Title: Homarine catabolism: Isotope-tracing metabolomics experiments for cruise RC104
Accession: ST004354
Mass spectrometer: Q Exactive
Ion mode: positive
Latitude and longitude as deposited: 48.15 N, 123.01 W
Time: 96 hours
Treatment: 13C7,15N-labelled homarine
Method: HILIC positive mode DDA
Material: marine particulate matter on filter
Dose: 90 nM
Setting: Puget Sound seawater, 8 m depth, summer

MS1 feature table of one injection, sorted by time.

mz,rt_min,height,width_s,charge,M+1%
203.0524,11.46,4.4e4,12,-,-
84.0579,11.46,3.2e4,47,-,-
189.0176,11.46,3.1e4,12,-,-
160.0733,11.46,2.7e4,14,-,-
127.0189,11.46,2.6e4,17,-,-
328.0541,11.46,2.2e4,12,-,-
66.0345,11.46,1.6e4,80,-,-
320.0715,11.46,1.6e4,8,-,-
234.0693,11.46,1.2e4,8,-,-
188.0915,11.46,8.7e3,17,-,-
110.0602,11.46,8.5e3,56,-,-
145.9342,11.46,7.9e3,8,-,-
133.0737,11.48,5.8e4,14,-,-
235.1037,11.48,4.3e4,21,-,-
252.0676,11.48,2.7e4,16,-,-
225.2070,11.48,2.3e4,127,-,-
171.0759,11.48,2.2e4,7,-,-
337.0830,11.48,2.0e4,13,-,-
210.0547,11.48,2.0e4,18,-,-
304.0872,11.48,1.9e4,17,-,-
278.0649,11.48,1.6e4,13,-,-
124.0243,11.48,1.3e4,14,-,-
167.0612,11.48,1.3e4,113,-,-
215.0886,11.48,1.3e4,11,-,-
219.0173,11.48,1.2e4,8,-,-
250.1105,11.48,1.2e4,13,-,-
153.0505,11.48,1.2e4,18,-,-
71.0691,11.48,1.1e4,49,-,-
210.0471,11.48,1.0e4,26,-,-
280.0791,11.48,9.5e3,13,-,-
124.0375,11.50,5.3e4,186,-,-
379.0958,11.50,2.1e4,11,-,-
268.0451,11.50,1.8e4,14,-,-
165.0007,11.50,1.6e4,12,-,-
298.0895,11.50,8.0e3,13,-,-
170.0268,11.50,7.7e3,24,-,-
158.1650,11.52,5.4e4,97,-,-
183.1602,11.52,2.2e4,164,-,-
91.0951,11.52,1.9e4,26,-,-
161.1282,11.52,1.6e4,17,-,-
270.1479,11.52,9.0e3,24,-,-
236.0737,11.52,8.1e3,12,-,-
171.0762,11.55,3.5e4,19,-,-
113.0711,11.55,1.5e4,22,-,-
283.1148,11.55,1.4e4,20,-,-
88.0220,11.55,1.2e4,15,-,-
296.0568,11.55,1.2e4,13,-,-
352.2589,11.55,1.0e4,29,-,-
145.1334,11.57,3.6e4,29,-,-
101.0712,11.57,3.5e4,30,-,-
141.0063,11.57,3.5e4,19,-,-
138.0273,11.57,2.9e4,118,-,-
195.0684,11.57,2.6e4,19,-,-
100.0396,11.57,1.4e4,136,-,-
156.0653,11.57,1.4e4,20,-,-
320.1089,11.57,1.1e4,20,-,-
560.2079,11.59,2.7e4,19,-,-
158.9859,11.59,2.0e4,52,-,-
110.0272,11.59,1.8e4,22,-,-
317.1926,11.59,1.7e4,22,-,-
237.0006,11.59,1.4e4,22,-,-
247.9602,11.59,1.3e4,33,-,-
142.0479,11.59,1.3e4,17,-,-
216.1228,11.59,1.3e4,34,-,-
247.1285,11.59,1.2e4,18,-,-
136.0215,11.59,8.1e3,14,-,-
227.0179,11.61,2.2e4,36,-,-
140.0469,11.61,1.6e4,16,-,-
323.0633,11.61,1.4e4,37,-,-
217.1293,11.61,1.3e4,19,-,-
184.1443,11.61,8.9e3,26,-,-
123.0655,11.61,8.8e3,49,-,-
125.0444,11.63,5.7e4,184,-,-
151.0351,11.63,4.7e4,167,-,-
141.0137,11.63,2.3e4,180,-,-
286.1128,11.63,1.5e4,19,-,-
145.9853,11.63,1.0e4,64,-,-
412.9469,11.63,1.0e4,20,-,-
154.0048,11.63,9.0e3,10,-,-
173.0919,11.66,3.5e4,20,-,-
170.0574,11.66,1.6e4,37,-,-
270.0107,11.66,1.5e4,38,-,-
192.0615,11.66,1.2e4,63,-,-
334.1258,11.66,1.0e4,22,-,-
289.1753,11.66,9.7e3,18,-,-
74.0330,11.66,8.8e3,7,-,-
95.0859,11.66,8.6e3,19,-,-
273.1263,11.66,8.5e3,37,-,-
128.9535,11.66,8.5e3,29,-,-
124.0038,11.68,2.3e4,44,-,-
140.0667,11.68,1.9e4,29,-,-
214.0708,11.68,1.5e4,30,-,-
161.0919,11.68,1.2e4,24,-,-
397.9705,11.68,9.0e3,25,-,-
311.9657,11.68,8.3e3,22,-,-
210.0721,11.70,3.3e4,16,-,-
241.0186,11.70,2.7e4,31,-,-
120.9723,11.70,2.7e4,26,-,-
215.0887,11.70,1.8e4,8,-,-
157.9792,11.70,1.5e4,22,-,-
259.0078,11.70,1.1e4,33,-,-
438.9973,11.70,1.0e4,29,-,-
209.0382,11.70,8.5e3,8,-,-
231.9826,11.72,4.8e4,34,-,-
148.0732,11.72,4.1e4,18,-,-
437.9959,11.72,1.8e4,31,-,-
223.9864,11.72,1.6e4,37,-,-
239.9845,11.72,1.5e4,29,-,-
232.9834,11.72,1.5e4,34,-,-
219.0795,11.72,1.5e4,19,-,-
219.9890,11.72,1.1e4,29,-,-
352.9796,11.72,1.0e4,25,-,-
279.1586,11.72,9.9e3,30,-,-
184.1078,11.72,9.4e3,15,-,-
156.9839,11.72,9.3e3,16,-,-
145.0493,11.72,9.2e3,38,-,-
126.0772,11.72,9.2e3,40,-,-
269.0101,11.75,4.8e4,43,-,-
288.0838,11.75,4.2e4,22,-,-
237.9870,11.75,3.5e4,27,-,-
162.9842,11.75,1.7e4,56,-,-
233.9802,11.75,1.7e4,31,-,-
158.0147,11.75,1.3e4,40,-,-
137.9801,11.75,1.1e4,34,-,-
163.5244,11.75,9.9e3,24,-,-
164.6117,11.75,9.6e3,24,-,-
99.9877,11.75,8.7e3,17,-,-
542.9398,11.75,8.0e3,10,-,-
134.0811,11.77,5.2e4,31,-,-
156.9904,11.77,4.6e4,70,-,-
84.0118,11.77,2.8e4,30,-,-
271.0076,11.77,1.5e4,41,-,-
239.9638,11.77,1.3e4,27,-,-
89.0714,11.77,1.2e4,15,-,-
173.9922,11.77,1.1e4,33,-,-
123.3941,11.77,1.1e4,37,-,-
122.6880,11.77,9.9e3,41,-,-
198.0116,11.77,9.2e3,7,-,-
496.9167,11.77,9.1e3,21,-,-
439.9935,11.77,8.9e3,22,-,-
188.0915,11.77,8.0e3,19,-,-
118.0350,11.79,1.5e4,36,-,-
238.9878,11.79,1.5e4,23,-,-
179.9966,11.79,1.2e4,27,-,-
112.0997,11.79,1.2e4,32,-,-
97.0288,11.79,1.0e4,35,-,-
223.0206,11.79,9.0e3,33,-,-
195.0225,11.79,8.6e3,15,-,-
99.0406,11.79,8.0e3,25,-,-
221.0231,11.82,3.2e4,37,-,-
140.0041,11.82,1.9e4,55,-,-
144.0516,11.82,1.1e4,47,-,-
239.0210,11.84,6.3e4,30,-,-
348.0698,11.84,5.3e4,42,-,-
126.0412,11.84,4.4e4,56,-,-
163.0326,11.84,4.3e4,174,-,-
195.9742,11.84,3.1e4,33,-,-
383.3989,11.84,2.9e4,184,-,-
396.9695,11.84,2.0e4,30,-,-
406.1187,11.84,1.9e4,34,-,-
87.0558,11.84,1.7e4,32,-,-
253.9645,11.84,1.4e4,30,-,-
261.1434,11.84,1.1e4,38,-,-
201.0011,11.84,9.1e3,14,-,-
222.0238,11.84,9.0e3,22,-,-
141.1132,11.84,8.5e3,26,-,-
242.0195,11.84,8.2e3,15,-,-
142.0020,11.84,7.9e3,15,-,-
261.0552,11.86,2.3e4,15,-,-
196.0565,11.86,2.3e4,24,-,-
96.9576,11.86,1.4e4,44,-,-
453.9735,11.86,9.0e3,26,-,-
261.9458,11.86,7.7e3,11,-,-
215.0883,11.88,1.0e4,15,-,-
175.1075,11.88,9.4e3,15,-,-
308.1285,11.88,8.8e3,10,-,-
346.9494,11.88,8.3e3,25,-,-
286.1505,11.91,3.4e4,18,-,-
267.9760,11.91,1.8e4,34,-,-
106.0527,11.91,1.4e4,61,-,-
186.9438,11.91,8.3e3,26,-,-
134.0640,11.93,1.1e4,22,-,-
276.1185,11.93,9.4e3,24,-,-
81.5210,11.93,9.1e3,25,-,-
62.9824,11.93,8.3e3,14,-,-
136.0616,11.95,5.0e4,81,-,-
190.0708,11.95,2.6e4,22,-,-
98.0604,11.95,1.1e4,27,-,-
126.0349,11.98,9.4e3,43,-,-
365.0924,12.00,1.1e4,21,-,-
384.0018,12.00,7.8e3,9,-,-
325.1124,12.02,3.0e4,41,-,-
295.0361,12.02,2.9e4,20,-,-
95.0494,12.02,2.5e4,7,-,-
235.1285,12.02,1.4e4,21,-,-
301.0405,12.02,1.2e4,15,-,-
159.0302,12.02,9.2e3,30,-,-
127.0389,12.02,8.9e3,32,-,-
263.1055,12.02,8.6e3,11,-,-
130.0862,12.05,6.6e4,15,-,-
132.0654,12.05,5.1e4,25,-,-
238.0321,12.05,2.7e4,15,-,-
217.0599,12.05,2.4e4,18,-,-
91.0524,12.05,1.5e4,17,-,-
178.0823,12.05,9.4e3,38,-,-
172.1523,12.05,8.5e3,17,-,-
175.0711,12.07,6.1e4,23,-,-
238.0447,12.07,4.5e4,18,-,-
242.0783,12.07,4.2e4,18,-,-
223.0326,12.07,1.8e4,18,-,-
125.1073,12.07,1.5e4,77,-,-
256.2630,12.07,9.8e3,21,-,-
208.1693,12.07,8.3e3,17,-,-
381.0786,12.09,5.3e4,13,-,-
292.0623,12.09,3.8e4,27,-,-
73.0766,12.09,3.7e4,180,-,-
105.0679,12.09,2.6e4,19,-,-
105.1042,12.09,2.6e4,60,-,-
128.0706,12.09,2.2e4,21,-,-
307.0058,12.09,1.2e4,33,-,-
114.1045,12.09,1.1e4,49,-,-
443.0902,12.09,1.1e4,11,-,-
281.0561,12.09,9.9e3,14,-,-
260.0526,12.09,8.4e3,8,-,-
300.1311,12.09,8.1e3,9,-,-
253.0795,12.09,8.1e3,10,-,-
69.0341,12.12,4.7e4,17,-,-
85.0289,12.12,3.7e4,25,-,-
198.0523,12.12,3.6e4,14,-,-
112.0758,12.12,2.8e4,20,-,-
385.0850,12.12,2.7e4,13,-,-
68.0501,12.12,2.0e4,30,-,-
296.0376,12.12,1.5e4,23,-,-
380.0781,12.12,1.4e4,15,-,-
310.1754,12.12,1.3e4,11,-,-
119.0897,12.12,1.1e4,17,-,-
107.0534,12.12,9.9e3,11,-,-
101.0600,12.12,9.4e3,16,-,-
168.0501,12.12,8.0e3,20,-,-
112.0619,12.12,7.9e3,22,-,-
229.0666,12.14,4.1e4,23,-,-
339.0643,12.14,4.0e4,14,-,-
338.1816,12.14,3.9e4,15,1,27
266.1230,12.14,3.0e4,33,-,-
85.0419,12.14,2.4e4,23,-,-
188.0666,12.14,2.3e4,26,-,-
210.0969,12.14,2.0e4,19,-,-
82.0656,12.14,2.0e4,15,-,-
151.0698,12.14,1.5e4,7,-,-
396.0555,12.14,1.4e4,7,-,-
170.0420,12.14,1.4e4,16,-,-
464.1355,12.14,1.4e4,8,-,-
490.1757,12.14,1.3e4,10,-,-
357.0622,12.14,1.3e4,14,-,-
359.0234,12.14,1.2e4,22,-,-
208.0928,12.14,1.1e4,13,-,-
250.0505,12.14,1.0e4,25,-,-
296.0500,12.14,1.0e4,19,-,-
401.0624,12.14,9.5e3,14,-,-
103.0522,12.14,8.7e3,14,-,-
407.0669,12.14,8.0e3,10,-,-
174.0758,12.16,3.7e4,26,-,-
361.1823,12.16,3.2e4,18,-,-
333.0599,12.16,2.9e4,19,-,-
192.0240,12.16,2.1e4,22,-,-
249.0155,12.16,2.1e4,17,-,-
131.0338,12.16,2.1e4,26,-,-
426.1363,12.16,2.1e4,10,-,-
336.0520,12.16,1.5e4,32,-,-
234.0719,12.16,1.4e4,23,-,-
294.0598,12.16,1.3e4,17,-,-
172.0601,12.16,1.3e4,15,-,-
398.2013,12.16,8.5e3,12,-,-
355.0418,12.16,7.9e3,11,-,-
257.1525,12.19,3.5e4,41,-,-
308.0398,12.19,3.2e4,26,-,-
207.0725,12.19,2.9e4,224,-,-
206.0771,12.19,2.7e4,26,-,-
212.0568,12.19,2.2e4,26,-,-
234.0767,12.19,1.6e4,21,-,-
486.1047,12.19,1.5e4,12,-,-
259.0300,12.19,1.2e4,18,-,-
410.1133,12.19,1.1e4,8,-,-
173.0208,12.19,1.1e4,17,-,-
180.0979,12.19,1.1e4,10,-,-
234.1849,12.19,8.7e3,38,-,-
243.2064,12.19,8.3e3,10,-,-
268.0599,12.21,5.5e4,27,-,-
357.0258,12.21,3.8e4,27,1,30
202.0707,12.21,1.5e4,22,-,-
107.0606,12.21,1.3e4,45,-,-
81.5210,12.21,1.3e4,14,-,-
232.0039,12.21,1.2e4,29,-,-
103.0869,12.21,1.1e4,165,-,-
97.0844,12.21,1.0e4,20,-,-
303.1770,12.21,9.2e3,12,-,-
180.1088,12.21,8.9e3,29,-,-
215.0877,12.21,8.0e3,33,-,-
180.0615,12.23,4.4e4,19,-,-
181.0475,12.23,3.5e4,182,-,-
272.1712,12.23,2.0e4,25,-,-
510.0730,12.23,1.9e4,23,-,-
275.0984,12.23,1.6e4,25,-,-
147.5951,12.23,1.6e4,16,-,-
488.1029,12.23,1.5e4,19,-,-
163.5243,12.23,1.1e4,11,-,-
245.0615,12.23,1.1e4,10,-,-
168.0781,12.23,1.1e4,28,-,-
134.0963,12.23,1.1e4,43,-,-
198.1275,12.23,1.0e4,14,-,-
332.1445,12.23,1.0e4,15,-,-
82.0531,12.23,9.2e3,53,-,-
290.2685,12.23,8.9e3,55,-,-
122.6880,12.23,8.4e3,18,-,-
164.6118,12.23,8.3e3,10,-,-
123.3942,12.23,8.0e3,10,-,-
219.0972,12.26,5.1e4,23,-,-
488.0911,12.26,4.6e4,19,1,27
131.0468,12.26,3.5e4,23,-,-
80.0500,12.26,3.5e4,29,-,-
466.1219,12.26,3.3e4,15,-,-
384.0617,12.26,3.0e4,22,-,-
376.1442,12.26,2.9e4,26,-,-
253.0861,12.26,2.2e4,27,-,-
148.5272,12.26,1.6e4,15,-,-
273.1262,12.26,1.4e4,12,-,-
293.0629,12.26,1.3e4,18,-,-
235.0355,12.26,1.3e4,17,-,-
352.0295,12.26,1.2e4,26,-,-
676.1270,12.26,1.0e4,15,-,-
98.0716,12.26,9.0e3,45,-,-
97.0287,12.26,7.9e3,7,-,-
398.0422,12.28,6.0e4,22,-,-
527.1575,12.28,4.7e4,25,-,-
341.0381,12.28,4.4e4,19,-,-
153.0769,12.28,3.6e4,25,-,-
319.0687,12.28,2.1e4,16,-,-
270.1477,12.28,1.9e4,18,-,-
149.0664,12.28,1.9e4,8,-,-
151.0702,12.28,1.7e4,18,-,-
206.1021,12.28,1.0e4,19,-,-
285.1996,12.28,8.2e3,28,-,-
294.1475,12.30,1.8e4,14,-,-
133.0971,12.30,1.2e4,55,-,-
152.0736,12.30,1.0e4,16,-,-
91.0546,12.30,9.9e3,31,-,-
357.0157,12.30,9.6e3,16,-,-
373.0036,12.30,8.7e3,25,-,-
668.2225,12.30,8.1e3,8,-,-
140.0147,12.32,2.5e4,183,-,-
291.0282,12.32,1.8e4,30,-,-
363.0199,12.32,1.7e4,22,-,-
322.1537,12.32,1.6e4,16,-,-
364.1264,12.32,1.5e4,20,-,-
273.2531,12.32,1.4e4,140,-,-
98.0603,12.32,1.1e4,45,-,-
221.0880,12.32,9.3e3,19,-,-
183.0788,12.32,7.8e3,16,-,-
117.0659,12.35,1.9e4,41,-,-
115.0601,12.35,1.7e4,47,-,-
504.0685,12.35,1.7e4,19,-,-
118.0612,12.35,1.5e4,11,-,-
144.0516,12.35,1.3e4,135,-,-
528.1607,12.35,1.2e4,26,-,-
343.0352,12.35,8.2e3,12,-,-
341.0506,12.37,5.4e4,22,-,-
144.0654,12.37,2.9e4,23,-,-
383.0665,12.37,2.6e4,22,1,30
192.0615,12.37,1.5e4,47,-,-
543.1519,12.37,1.1e4,19,-,-
159.0762,12.39,6.0e4,16,-,-
276.1661,12.39,4.9e4,15,-,-
423.0911,12.39,2.2e4,23,-,-
244.1651,12.39,1.3e4,15,-,-
353.0952,12.39,1.2e4,11,-,-
133.0634,12.39,1.2e4,29,-,-
363.0322,12.39,1.0e4,7,-,-
195.0877,12.39,1.0e4,45,-,-
331.1312,12.39,9.3e3,13,-,-
88.1125,12.39,9.1e3,38,-,-
153.0504,12.39,7.7e3,28,-,-
261.1077,12.41,2.1e4,11,-,-
124.9997,12.41,1.8e4,36,-,-
262.0501,12.41,1.8e4,23,-,-
215.0888,12.41,1.4e4,26,-,-
333.1875,12.44,1.5e4,16,-,-
113.0711,12.44,1.2e4,49,-,-
286.2120,12.44,8.6e3,35,-,-
180.0726,12.44,8.1e3,14,-,-
218.1496,12.46,6.6e4,18,-,-
86.0969,12.46,3.0e4,48,-,-
285.1440,12.46,9.9e3,25,-,-
528.0346,12.48,2.5e4,20,-,-
96.0447,12.48,1.0e4,88,-,-
324.2163,12.48,9.3e3,14,-,-
193.1333,12.48,9.0e3,11,-,-
156.0417,12.48,8.7e3,32,-,-
184.1442,12.48,7.7e3,19,-,-
165.0638,12.51,5.9e4,116,-,-
84.0579,12.51,3.0e4,174,-,-
